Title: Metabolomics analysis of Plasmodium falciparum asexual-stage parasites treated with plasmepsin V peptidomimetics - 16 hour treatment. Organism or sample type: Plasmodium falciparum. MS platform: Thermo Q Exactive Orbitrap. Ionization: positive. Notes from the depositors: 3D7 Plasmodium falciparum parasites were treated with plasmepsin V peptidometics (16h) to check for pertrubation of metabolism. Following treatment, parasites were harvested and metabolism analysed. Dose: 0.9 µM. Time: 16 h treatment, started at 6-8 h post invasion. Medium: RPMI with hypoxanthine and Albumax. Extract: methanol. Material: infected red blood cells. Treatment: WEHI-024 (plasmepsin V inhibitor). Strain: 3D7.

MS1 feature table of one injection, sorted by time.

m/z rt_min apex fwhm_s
303.928 25.97 3.8e4 178
116.002 26.47 3.4e4 275
277.949 26.49 4.3e4 207
130.933 26.52 7.9e4 309
321.939 26.57 6.5e4 201
259.939 26.66 3.1e4 191
171.959 26.75 3.8e4 268
204.901 26.81 6.2e4 161
269.194 26.83 3.2e4 200
177.091 26.95 6.1e4 279
97.991 26.99 1.9e5 28
159.117 27.14 3.4e4 233
96.957 27.21 4.9e4 20
137.984 27.23 4.4e4 28
236.897 27.24 7.3e4 15
162.929 27.28 1.7e5 19
96.957 27.28 5.5e4 5
320.879 27.28 3.4e4 13
386.851 27.31 3.1e4 12
202.921 27.33 2.2e5 14
302.868 27.33 6.5e4 15
368.840 27.33 4.5e4 12
434.812 27.35 6.0e4 12
268.893 27.36 2.2e5 13
374.857 27.36 1.0e5 9
352.875 27.36 5.8e4 10
414.850 27.36 5.0e4 8
480.820 27.36 3.3e4 8
308.885 27.38 1.2e5 10
334.864 27.38 4.4e4 10
546.793 27.38 4.0e4 6
474.804 27.38 3.9e4 11
540.777 27.38 3.5e4 8
183.065 27.43 1.1e5 11
165.054 27.45 9.4e4 12
203.107 27.45 5.8e4 10
239.127 27.47 1.5e5 20
312.217 27.47 1.1e5 14
277.179 27.47 8.5e4 17
221.117 27.47 7.7e4 15
317.172 27.47 5.0e4 11
268.154 27.47 3.2e4 9
382.778 27.48 6.1e4 5
257.152 27.48 6.0e4 238
196.133 27.48 4.6e4 193
440.829 27.48 4.5e4 13
186.912 27.48 4.0e4 6
503.297 27.48 3.7e4 9
372.064 27.48 3.6e4 5
239.200 27.48 3.4e4 3
132.102 27.48 3.3e4 13
526.373 27.52 2.0e5 8
161.096 27.52 1.8e5 182
412.795 27.52 1.2e5 11
351.585 27.52 8.9e4 6
218.183 27.52 7.2e4 5
253.179 27.52 6.7e4 10
259.190 27.52 6.1e4 8
262.237 27.52 5.5e4 6
225.148 27.52 5.4e4 11
324.216 27.53 1.8e5 12
349.766 27.53 1.7e5 23
253.191 27.53 7.7e4 6
264.252 27.53 6.7e4 10
413.791 27.53 6.7e4 4
213.185 27.53 6.5e4 13
185.117 27.53 5.9e4 11
171.138 27.53 5.9e4 5
124.097 27.53 5.6e4 9
617.179 27.53 5.5e4 5
173.164 27.53 3.9e4 10
279.143 27.53 3.7e4 8
107.070 27.53 3.3e4 6
98.983 27.53 3.1e4 8
725.571 27.53 3.1e4 10
449.911 27.55 1.4e5 6
244.190 27.55 7.5e4 14
305.251 27.55 5.8e4 10
223.169 27.55 5.4e4 7
350.267 27.55 3.5e4 9
332.280 27.55 3.3e4 5
430.887 27.56 2.0e5 13
209.190 27.56 1.2e5 24
428.890 27.56 1.1e5 10
210.168 27.56 8.0e4 8
459.271 27.56 7.6e4 9
169.086 27.56 3.9e4 4
185.153 27.56 3.3e4 11
229.143 27.56 3.2e4 10
499.403 27.58 1.5e5 9
434.881 27.58 8.0e4 9
330.007 27.58 6.0e4 13
231.251 27.58 4.7e4 8
312.252 27.58 3.6e4 6
475.947 27.58 3.4e4 8
179.106 27.60 2.5e5 259
526.879 27.60 1.4e5 24
251.164 27.60 1.2e5 170
208.169 27.60 9.5e4 11
195.122 27.60 8.1e4 14
